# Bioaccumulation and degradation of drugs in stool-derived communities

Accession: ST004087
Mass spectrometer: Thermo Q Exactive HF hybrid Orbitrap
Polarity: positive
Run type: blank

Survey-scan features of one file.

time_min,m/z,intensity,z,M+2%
0.56,317.032,1.1e5,-,-
0.56,403.069,1.0e5,-,-
0.57,154.990,4.3e5,-,-
0.57,513.279,4.0e5,-,-
0.57,125.082,1.8e5,-,-
0.57,145.018,1.5e5,-,-
0.57,172.006,1.5e5,-,-
0.57,388.254,1.0e5,-,-
0.58,341.924,1.8e5,-,-
0.58,168.123,1.1e5,-,-
0.58,170.118,3.5e5,-,-
0.58,188.128,1.6e5,-,-
0.58,394.223,1.2e5,-,-
0.58,296.207,7.6e4,-,-
0.58,218.139,6.5e4,-,-
0.59,214.105,7.0e4,-,-
0.60,89.071,1.3e5,-,-
0.60,81.045,8.7e4,-,-
0.60,189.148,5.9e4,-,-
0.61,224.988,1.0e5,-,-
0.61,257.127,6.9e4,-,-
0.61,288.181,6.7e4,-,-
0.61,123.055,4.0e5,-,-
0.61,214.101,1.2e5,-,-
0.61,200.972,1.1e5,-,-
0.61,219.973,1.1e5,-,-
0.61,80.021,9.0e4,-,-
0.61,152.107,7.0e4,-,-
0.61,128.071,6.9e4,-,-
0.61,279.180,5.3e4,-,-
0.62,220.118,3.1e5,-,-
0.62,225.073,1.0e5,-,-
0.62,200.192,6.8e4,-,-
0.62,289.128,6.7e4,-,-
0.62,213.076,6.6e4,-,-
0.62,374.181,6.0e4,-,-
0.62,133.101,5.8e4,-,-
0.63,121.065,1.4e5,-,-
0.63,103.039,9.8e4,-,-
0.63,139.963,9.2e4,-,-
